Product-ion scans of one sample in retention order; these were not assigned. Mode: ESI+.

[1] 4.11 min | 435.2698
* 435.2650 / 100.0
* 401.2116 / 13.0
* 417.2634 / 11.6
* 127.0779 / 11.3
* 433.2487 / 9.9
* 433.2898 / 9.3
* 433.2238 / 8.8
* 227.1268 / 8.2
* 319.1490 / 8.0
* 262.1049 / 7.9
* 329.0786 / 7.7
* 419.2780 / 7.6
* 135.0788 / 7.3
* 171.1159 / 7.3

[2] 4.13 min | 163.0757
* 163.0755 / 100.0
* 105.0349 / 76.9

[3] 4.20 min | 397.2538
* 397.2524 / 100.0
* 181.1192 / 7.9
* 165.0556 / 7.7
* 283.1194 / 7.4
* 245.1115 / 6.7
* 305.1718 / 6.6
* 360.2669 / 6.6
* 127.0725 / 6.5
* 297.1159 / 6.4
* 279.1098 / 6.3
* 105.0694 / 6.2
* 303.1985 / 5.9
* 269.1273 / 5.6
* 337.1527 / 5.6

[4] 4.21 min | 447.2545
* 447.2552 / 100.0
* 445.2795 / 12.2
* 231.0882 / 7.3
* 191.0582 / 7.2
* 343.1539 / 6.8
* 167.1053 / 5.9
* 410.2197 / 5.3
* 380.8532 / 5.1
* 135.0741 / 5.0
* 176.0736 / 5.0
* 429.1290 / 5.0
* 276.0945 / 4.8
* 122.0676 / 4.7
* 445.1781 / 4.7

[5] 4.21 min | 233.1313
* 191.0775 / 100.0
* 173.1333 / 82.0
* 131.9708 / 76.9
* 216.1297 / 70.5
* 217.1126 / 65.4
* 192.0993 / 56.4
* 123.1177 / 53.9
* 203.0865 / 50.0
* 191.1317 / 48.7
* 205.1027 / 41.0
* 190.0740 / 37.2

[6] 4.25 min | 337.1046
* 337.1076 / 100.0
* 335.1807 / 8.3
* 299.1990 / 7.8
* 294.2140 / 5.7
* 335.2341 / 4.8
* 256.1613 / 4.4
* 127.0694 / 3.9
* 159.1147 / 3.7
* 191.1368 / 3.5
* 285.1441 / 3.0

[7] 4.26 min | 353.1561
* 351.2139 / 100.0
* 351.1653 / 54.4
* 159.1111 / 49.1
* 187.1230 / 43.2
* 109.0613 / 42.6
* 209.1121 / 40.8
* 335.0551 / 39.1
* 179.0029 / 38.5
* 230.1425 / 37.9
* 291.1837 / 37.9
* 123.0375 / 36.7
* 331.3010 / 35.5
* 243.9827 / 31.4
* 315.1962 / 30.8

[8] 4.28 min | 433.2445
* 245.1390 / 100.0
* 227.1296 / 98.4
* 189.1131 / 56.0
* 398.2206 / 27.7
* 415.2401 / 27.2
* 171.1035 / 22.8
* 397.2298 / 20.3
* 222.0914 / 19.8
* 295.1570 / 19.4
* 246.1387 / 18.2
* 379.2365 / 17.7
* 211.0979 / 17.5
* 272.1418 / 17.5
* 223.0917 / 17.3

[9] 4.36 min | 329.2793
* 226.2138 / 100.0
* 329.2798 / 23.1
* 227.2169 / 13.5
* 240.0930 / 9.5
* 249.0545 / 9.5
* 293.1498 / 8.9
* 294.1514 / 8.8
* 185.1375 / 8.6
* 311.1706 / 8.2
* 109.0989 / 7.2
* 185.1123 / 7.0
* 211.0805 / 5.9
* 251.1390 / 5.9
* 285.2003 / 5.3

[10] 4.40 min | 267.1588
* 267.1558 / 100.0
* 249.2265 / 38.5
* 135.1181 / 26.8
* 189.1215 / 24.3
* 151.1421 / 22.6
* 181.1548 / 21.8
* 191.1391 / 20.5
* 241.0839 / 20.5
* 125.0599 / 17.2
* 249.1456 / 15.9
* 136.0088 / 15.1
* 203.1718 / 13.4

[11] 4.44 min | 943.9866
* 943.9926 / 100.0
* 942.3415 / 14.9
* 178.0809 / 13.9
* 465.2874 / 12.8
* 524.2540 / 12.1
* 530.3080 / 12.1
* 300.0992 / 11.9
* 351.0867 / 11.9
* 249.1543 / 11.7
* 352.1651 / 11.4
* 559.3287 / 10.8
* 716.4304 / 10.5
* 334.2281 / 10.3
* 503.1709 / 10.3

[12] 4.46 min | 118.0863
* 118.0849 / 100.0
* 106.0182 / 25.2

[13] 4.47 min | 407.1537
* 407.1508 / 100.0
* 389.2410 / 22.2
* 369.1627 / 20.1
* 255.1942 / 19.8
* 283.1320 / 19.2
* 125.0619 / 18.9
* 335.2158 / 18.9
* 366.1450 / 18.1
* 353.2340 / 17.2
* 372.2475 / 15.7
* 178.1121 / 15.5
* 276.2153 / 15.5
* 143.1116 / 14.3
* 297.1873 / 14.3

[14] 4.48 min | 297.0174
* 297.0150 / 100.0
* 261.0488 / 22.3
* 235.1276 / 18.6
* 97.0612 / 17.5
* 177.1636 / 16.7
* 171.0451 / 15.9
* 262.0521 / 13.1
* 256.2563 / 10.6
* 265.2386 / 10.2
* 163.0537 / 9.8
* 135.1126 / 9.4
* 279.1965 / 8.8
* 257.2500 / 8.3
* 93.0662 / 6.9

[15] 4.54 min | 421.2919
* 421.2884 / 100.0
* 419.2835 / 16.5
* 299.1888 / 15.2
* 213.1113 / 11.1
* 297.1422 / 10.7
* 331.2205 / 10.4
* 275.0560 / 9.4
* 245.1372 / 9.2
* 238.1686 / 8.3
* 247.1744 / 6.9
* 269.1541 / 6.9
* 415.0930 / 6.9
* 405.0577 / 6.8
* 291.1633 / 6.6

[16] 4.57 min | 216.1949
* 216.1929 / 100.0
* 95.0896 / 14.0
* 170.1209 / 8.0
* 199.1641 / 5.8
* 199.0946 / 3.6
* 131.9702 / 2.2

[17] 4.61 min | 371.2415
* 371.2442 / 100.0
* 241.2298 / 16.7
* 331.1285 / 15.1
* 369.3353 / 13.8
* 221.1257 / 12.4
* 352.2262 / 10.5
* 315.0869 / 9.3
* 369.2237 / 8.2
* 353.2280 / 7.6
* 369.1631 / 7.4
* 352.1451 / 5.6
* 240.2299 / 5.2

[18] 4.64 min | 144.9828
* 144.9810 / 100.0
* 121.9665 / 57.5
* 89.0577 / 16.8
* 131.9560 / 14.5

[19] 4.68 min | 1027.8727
* 240.2315 / 100.0
* 343.2964 / 50.9
* 685.5818 / 30.5
* 686.5870 / 20.3
* 241.2391 / 14.9
* 344.2985 / 13.2
* 687.5846 / 4.3
* 345.2983 / 3.0
* 242.2390 / 2.7
* 688.5912 / 1.9
* 1027.8782 / 1.5
* 281.1205 / 1.2
* 255.1380 / 1.1
* 536.2819 / 1.1

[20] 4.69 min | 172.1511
* 172.1520 / 100.0
* 128.1066 / 75.6
* 142.1245 / 53.3
* 168.1376 / 25.9
* 129.0930 / 21.9
* 83.0888 / 15.8
* 115.0951 / 14.1
* 166.1627 / 13.3
* 156.1354 / 12.1
* 130.0849 / 5.0
* 161.1964 / 4.0

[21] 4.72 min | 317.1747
* 299.1663 / 100.0
* 300.1710 / 16.9
* 149.0556 / 16.7
* 113.1297 / 14.1
* 125.1285 / 12.9
* 209.1205 / 10.1
* 165.0555 / 9.0
* 97.1002 / 8.7
* 113.0258 / 8.4
* 170.1187 / 8.2
* 193.0878 / 7.9
* 221.1209 / 7.9
* 311.0694 / 7.9
* 271.1370 / 7.3

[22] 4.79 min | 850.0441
* 808.0001 / 100.0
* 850.0432 / 45.6
* 675.9779 / 19.9
* 808.9999 / 17.5
* 543.9536 / 6.5
* 563.9597 / 5.4
* 655.9781 / 5.2
* 693.9881 / 4.9
* 810.0063 / 4.7
* 388.9860 / 4.3
* 320.9149 / 4.1
* 299.9178 / 4.1
* 245.9415 / 3.6
* 238.9653 / 3.2

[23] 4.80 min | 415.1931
* 351.1502 / 100.0
* 369.1571 / 62.3
* 333.1347 / 20.0
* 284.2567 / 15.3
* 249.1477 / 12.5
* 315.1309 / 12.5
* 345.1351 / 11.9
* 104.0688 / 10.4
* 110.0732 / 10.1
* 413.2202 / 10.1
* 335.1962 / 9.2
* 326.1706 / 9.0
* 374.1775 / 8.7
* 169.1192 / 8.6

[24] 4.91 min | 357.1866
* 357.1854 / 100.0
* 254.2515 / 19.8
* 255.2487 / 8.6
* 161.1028 / 3.9
* 199.9866 / 3.5
* 231.0853 / 3.3
* 332.3198 / 2.9
* 299.1727 / 2.5
* 169.0834 / 2.4
* 247.1717 / 2.2
* 355.2990 / 1.8
* 335.1559 / 1.3
* 113.0972 / 0.7
* 340.2559 / 0.7

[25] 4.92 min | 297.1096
* 297.1117 / 100.0
* 237.2171 / 17.9
* 111.1145 / 14.2
* 257.2482 / 13.3
* 269.1482 / 13.0
* 251.1976 / 12.2
* 240.2270 / 11.3
* 238.1389 / 11.1
* 125.1345 / 10.9
* 142.9356 / 10.2
* 243.2096 / 9.5
* 219.2145 / 8.6
* 212.9786 / 7.7
* 295.1450 / 7.7

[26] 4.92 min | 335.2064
* 171.1360 / 100.0
* 333.2030 / 12.0
* 115.0745 / 9.7
* 172.1449 / 9.7
* 196.2166 / 9.7
* 193.0910 / 9.5
* 319.2227 / 8.1
* 335.2067 / 7.3
* 289.0455 / 6.9
* 235.1341 / 6.5
* 311.0963 / 5.9
* 311.1590 / 5.9
* 311.1896 / 4.3
* 177.0678 / 3.8

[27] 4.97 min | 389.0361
* 329.0042 / 100.0
* 98.9840 / 81.4
* 174.9922 / 76.8
* 251.0000 / 74.6
* 327.0080 / 54.2
* 252.9956 / 52.5
* 176.9887 / 32.3
* 331.0030 / 30.5
* 328.0088 / 15.7
* 348.9884 / 12.6
* 330.0063 / 11.3
* 175.9928 / 6.5
* 332.0160 / 5.9
* 215.1349 / 4.8

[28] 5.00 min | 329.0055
* 98.9843 / 100.0
* 174.9926 / 95.4
* 252.9985 / 46.4
* 250.9998 / 34.1
* 176.9895 / 31.4
* 252.0034 / 10.4
* 329.0051 / 8.2
* 254.9967 / 6.6
* 116.9966 / 4.5
* 327.0102 / 3.7
* 177.9946 / 2.8
* 175.9960 / 2.4
* 253.9959 / 1.9
* 327.1982 / 1.6

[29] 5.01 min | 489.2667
* 489.2709 / 100.0
* 471.2208 / 9.2
* 143.0399 / 8.1
* 225.0085 / 6.0
* 313.0615 / 5.8
* 174.9919 / 5.4
* 473.3896 / 5.3
* 241.2186 / 4.9
* 195.1004 / 4.8
* 313.2367 / 4.6
* 246.0697 / 4.5
* 319.1339 / 4.5
* 363.1633 / 4.5
* 395.2297 / 4.5

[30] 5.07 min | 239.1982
* 110.1071 / 100.0
* 163.0845 / 70.8
* 79.0522 / 68.6
* 117.0856 / 68.6
* 179.1452 / 24.7

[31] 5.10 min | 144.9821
* 121.9641 / 100.0
* 144.9796 / 58.2
* 131.9641 / 12.1
* 103.9524 / 9.9
* 123.9654 / 7.5
* 124.8334 / 5.3

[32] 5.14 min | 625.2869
* 527.3210 / 100.0
* 445.3146 / 75.2
* 625.2834 / 68.7
* 446.3137 / 21.4
* 528.3210 / 20.6
* 622.0358 / 15.7
* 545.3309 / 14.9
* 623.0349 / 6.7
* 499.3241 / 6.0
* 546.3323 / 4.8
* 447.3135 / 4.7
* 529.3141 / 4.6
* 245.9299 / 3.7
* 605.3062 / 3.0

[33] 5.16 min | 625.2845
* 625.2814 / 100.0
* 445.3105 / 61.7
* 527.3162 / 50.3
* 622.0286 / 24.0
* 528.3191 / 17.4
* 545.3262 / 16.9
* 446.3150 / 16.1
* 623.0327 / 8.8
* 447.3150 / 5.7
* 499.3195 / 4.7
* 546.3419 / 3.6
* 529.3030 / 3.4
* 623.2987 / 2.8
* 346.1987 / 2.6

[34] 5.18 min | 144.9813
* 144.9795 / 100.0
* 121.9646 / 65.3
* 131.9597 / 22.2

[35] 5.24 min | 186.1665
* 128.1068 / 100.0
* 168.1378 / 42.2
* 186.1651 / 33.4
* 142.1214 / 20.0
* 154.1218 / 19.4
* 114.0891 / 19.3
* 143.1247 / 16.6
* 182.1571 / 15.4
* 140.1097 / 11.9
* 129.1097 / 10.5
* 170.1513 / 10.2
* 169.1459 / 9.6
* 171.1516 / 7.9
* 184.1707 / 7.7

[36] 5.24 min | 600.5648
* 268.2619 / 100.0
* 371.3270 / 42.6
* 269.2661 / 24.0
* 372.3262 / 19.8
* 600.5621 / 18.8
* 270.2653 / 2.4
* 585.3289 / 2.2
* 175.1237 / 1.9
* 338.2837 / 1.4
* 483.2767 / 1.4
* 431.2132 / 1.1
* 442.9933 / 1.1
* 327.3252 / 1.0

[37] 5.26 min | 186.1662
* 128.1054 / 100.0
* 186.1662 / 79.3
* 184.1741 / 36.2
* 156.1376 / 34.8
* 114.0908 / 33.5
* 182.1528 / 21.0
* 142.1212 / 20.7
* 143.1258 / 17.3
* 107.0697 / 15.5
* 168.1427 / 12.3
* 83.0733 / 11.9
* 183.1501 / 8.7
* 163.1139 / 8.4
* 127.1050 / 7.7

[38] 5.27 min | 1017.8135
* 268.2628 / 100.0
* 371.3267 / 54.2
* 741.6454 / 33.7
* 269.2649 / 22.2
* 372.3311 / 17.9
* 742.6525 / 14.0
* 270.2693 / 3.1
* 743.6506 / 2.8
* 737.5687 / 2.1
* 728.3322 / 2.0
* 516.2325 / 2.0
* 401.1880 / 1.9
* 858.5729 / 1.9
* 668.3779 / 1.8

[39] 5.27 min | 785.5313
* 268.2638 / 100.0
* 371.3258 / 82.6
* 372.3257 / 29.2
* 269.2670 / 28.5
* 445.4963 / 10.5
* 783.4408 / 9.0
* 501.2607 / 6.8
* 327.2542 / 6.3
* 447.2830 / 6.0
* 443.2338 / 5.8
* 209.1514 / 5.4
* 363.1961 / 5.4
* 283.2233 / 5.2
* 458.1378 / 5.2

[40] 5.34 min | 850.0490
* 808.0016 / 100.0
* 850.0417 / 34.8
* 675.9797 / 19.9
* 809.0069 / 17.3
* 299.9211 / 6.7
* 534.9958 / 6.1
* 236.9610 / 6.0
* 451.9578 / 5.9
* 319.9317 / 5.8
* 656.0020 / 5.4
* 299.1616 / 5.1
* 173.9939 / 5.1
* 471.9571 / 4.9
* 523.9493 / 4.8

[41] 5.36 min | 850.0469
* 807.9984 / 100.0
* 850.0520 / 37.7
* 675.9818 / 11.9
* 809.0068 / 11.9
* 583.9639 / 8.9
* 451.9441 / 5.3
* 563.9699 / 4.6
* 534.9948 / 4.3
* 532.9828 / 4.2
* 359.9558 / 3.6
* 536.9839 / 3.0
* 357.9599 / 2.9
* 543.9611 / 2.8
* 544.9689 / 2.8

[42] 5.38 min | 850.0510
* 808.0045 / 100.0
* 850.0516 / 51.2
* 809.0107 / 15.2
* 534.9925 / 14.6
* 675.9879 / 13.5
* 532.9952 / 10.7
* 536.9886 / 5.2
* 810.0073 / 4.1
* 563.9686 / 3.7
* 543.9556 / 3.2
* 655.9705 / 3.2
* 319.9399 / 3.1
* 635.9581 / 3.0
* 471.9569 / 2.9

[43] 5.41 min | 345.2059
* 240.2297 / 100.0
* 327.1937 / 83.6
* 345.2090 / 67.2
* 241.2350 / 24.8
* 163.0776 / 21.1
* 343.2991 / 17.6
* 328.2065 / 15.1
* 310.2688 / 9.9
* 231.0954 / 6.0
* 327.8511 / 5.5
* 181.1330 / 5.0
* 329.2652 / 3.2

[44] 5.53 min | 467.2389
* 327.2499 / 100.0
* 407.2026 / 64.8
* 328.2524 / 37.4
* 408.2061 / 11.7
* 425.1709 / 11.3
* 385.2935 / 8.8
* 305.2694 / 7.4
* 424.1687 / 6.3
* 387.2422 / 5.3
* 465.2862 / 4.7
* 318.2060 / 4.5
* 277.1195 / 4.4
* 451.2532 / 4.2
* 365.2136 / 4.1

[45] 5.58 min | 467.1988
* 387.2507 / 100.0
* 467.1996 / 88.1
* 405.2482 / 14.7
* 229.1443 / 13.1
* 273.1743 / 12.9
* 389.2427 / 11.2
* 361.2202 / 9.3
* 385.2911 / 9.0
* 166.1353 / 8.8
* 385.2147 / 7.7
* 212.1377 / 6.4
* 163.0757 / 5.9
* 247.1516 / 5.6
* 317.2133 / 5.6

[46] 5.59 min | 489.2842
* 349.2959 / 100.0
* 410.3494 / 24.3
* 350.2963 / 23.1
* 393.3219 / 22.5
* 195.1240 / 10.7
* 239.1474 / 8.4
* 133.0829 / 7.9
* 411.3519 / 7.8
* 394.3172 / 4.6
* 177.1118 / 4.5
* 429.2440 / 4.4
* 367.2089 / 3.4
* 351.3058 / 3.2
* 404.2207 / 3.2

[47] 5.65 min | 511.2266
* 511.2239 / 100.0
* 431.2824 / 35.7
* 206.9808 / 19.3
* 251.0855 / 19.3
* 199.1704 / 16.7
* 429.3187 / 15.8
* 317.1923 / 14.5
* 189.0532 / 13.5
* 432.2612 / 13.3
* 387.2396 / 13.0
* 233.0645 / 12.4
* 299.1889 / 11.6
* 430.3368 / 11.6
* 429.2447 / 11.4

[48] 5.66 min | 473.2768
* 393.3189 / 100.0
* 394.3234 / 28.8
* 239.1487 / 11.7
* 133.0837 / 8.1
* 319.1313 / 8.0
* 199.1685 / 6.3
* 287.2558 / 5.6
* 395.3332 / 4.8
* 89.0573 / 4.6
* 349.2892 / 3.9
* 243.2384 / 3.7
* 415.2640 / 3.5
* 200.1747 / 2.4
* 107.0581 / 2.3

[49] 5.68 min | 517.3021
* 517.2991 / 100.0
* 437.3471 / 95.4
* 438.3517 / 22.1
* 243.2307 / 9.3
* 283.1778 / 9.3
* 177.1145 / 8.0
* 133.0863 / 7.0
* 195.1222 / 6.2
* 439.3578 / 6.1
* 459.2962 / 4.4
* 287.2648 / 3.8
* 155.1754 / 3.7
* 89.0543 / 3.3
* 175.0883 / 3.2

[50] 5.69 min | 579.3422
* 503.3537 / 100.0
* 498.4047 / 84.5
* 481.3719 / 58.8
* 499.4034 / 37.9
* 482.3759 / 21.7
* 243.2379 / 8.7
* 500.4072 / 8.0
* 89.0610 / 7.3
* 437.3456 / 6.8
* 177.1133 / 6.7
* 215.0984 / 5.5
* 327.2115 / 5.2
* 483.3817 / 5.2
* 539.3380 / 5.0

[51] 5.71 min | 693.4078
* 613.4523 / 100.0
* 217.0025 / 82.6
* 314.9808 / 59.0
* 206.9816 / 50.2
* 614.4532 / 46.1
* 619.0086 / 37.2
* 390.9885 / 34.0
* 282.9915 / 22.6
* 466.9968 / 21.3
* 293.0108 / 18.4
* 296.9702 / 15.1
* 133.0850 / 14.8
* 621.0123 / 13.9
* 615.4604 / 11.7

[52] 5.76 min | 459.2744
* 133.0872 / 100.0
* 319.2849 / 68.9
* 89.0572 / 60.6
* 243.2248 / 37.6
* 177.1146 / 33.4
* 221.1415 / 31.9
* 90.0648 / 30.4
* 363.2883 / 29.2
* 378.3243 / 26.3
* 320.2824 / 23.9
* 195.1196 / 23.3
* 299.1809 / 23.3
* 364.3075 / 22.4
* 459.2773 / 20.6

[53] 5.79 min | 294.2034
* 199.1322 / 100.0
* 277.2227 / 84.5
* 239.2342 / 82.1
* 275.2113 / 67.9
* 237.2191 / 60.7
* 230.1934 / 56.0
* 97.0955 / 52.4
* 277.1400 / 47.6
* 235.2072 / 45.2
* 173.1264 / 22.6
* 230.2186 / 16.7

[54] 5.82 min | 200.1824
* 128.1071 / 100.0
* 142.1217 / 52.5
* 196.1739 / 41.8
* 170.1556 / 31.7
* 200.1807 / 31.7
* 182.1548 / 27.7
* 156.1372 / 25.5
* 114.0907 / 16.3
* 168.1376 / 14.6
* 198.1826 / 13.9
* 129.0971 / 12.8
* 126.0873 / 12.6
* 115.0922 / 12.1
* 156.0790 / 12.1

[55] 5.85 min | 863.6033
* 296.2940 / 100.0
* 399.3571 / 56.5
* 297.2971 / 15.3
* 400.3577 / 11.7
* 421.3336 / 5.8
* 783.6404 / 4.4
* 229.1264 / 2.8
* 465.2449 / 2.7
* 95.0502 / 2.6
* 385.3010 / 2.4
* 171.1295 / 2.4
* 401.3733 / 2.3
* 820.0092 / 2.1
* 236.1468 / 1.9

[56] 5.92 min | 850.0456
* 807.9958 / 100.0
* 850.0443 / 48.0
* 675.9780 / 21.1
* 809.0122 / 9.5
* 319.9312 / 9.4
* 563.9785 / 6.9
* 655.9711 / 6.9
* 299.9327 / 5.9
* 531.2460 / 5.2
* 543.9490 / 4.7
* 431.9604 / 4.0
* 503.9429 / 3.4
* 635.9635 / 3.2
* 248.9084 / 3.0

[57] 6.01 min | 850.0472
* 808.0018 / 100.0
* 850.0519 / 35.5
* 809.0061 / 17.4
* 675.9767 / 9.7
* 236.9675 / 6.4
* 810.0042 / 5.7
* 245.9350 / 5.6
* 563.9564 / 4.8
* 695.9796 / 4.0
* 339.9358 / 3.9
* 411.9388 / 3.2
* 635.9724 / 3.0
* 319.9262 / 2.9
* 676.9896 / 2.7

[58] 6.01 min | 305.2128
* 91.0488 / 100.0
* 109.0974 / 99.1
* 97.1000 / 79.6
* 125.1326 / 71.3
* 214.2418 / 67.6
* 206.1068 / 53.7
* 212.2300 / 53.7
* 193.0926 / 51.8
* 207.1202 / 49.1
* 173.0874 / 48.2
* 211.2024 / 46.3
* 221.1214 / 46.3
* 239.1990 / 46.3
* 165.0559 / 44.4

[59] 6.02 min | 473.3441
* 473.3456 / 100.0
* 115.0767 / 11.5
* 177.1169 / 10.6
* 345.2949 / 10.3
* 385.1671 / 9.1
* 197.1143 / 8.8
* 175.0953 / 8.1
* 219.1233 / 8.1
* 101.0834 / 7.8
* 283.2492 / 7.8
* 319.2677 / 7.7
* 436.2986 / 7.5
* 361.1776 / 6.9
* 453.3392 / 6.9

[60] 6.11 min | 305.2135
* 109.1005 / 100.0
* 123.1154 / 25.2
* 225.1137 / 24.1
* 95.0840 / 20.8
* 239.1359 / 19.4
* 221.1140 / 18.9
* 96.0891 / 14.3
* 193.0801 / 14.3
* 249.1490 / 12.4
* 267.1577 / 12.4
* 176.1499 / 10.7
* 133.0906 / 10.0
* 193.1258 / 10.0
* 253.1411 / 7.0

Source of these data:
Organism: Homo sapiens
Mass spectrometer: maXis
Preparation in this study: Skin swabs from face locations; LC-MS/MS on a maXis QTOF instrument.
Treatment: Colgate facial cleanser
Time: day 14, 84 hours after use
Material: facial skin swab
Project: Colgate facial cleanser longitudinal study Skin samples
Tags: Facial cleanser, skin, temporal
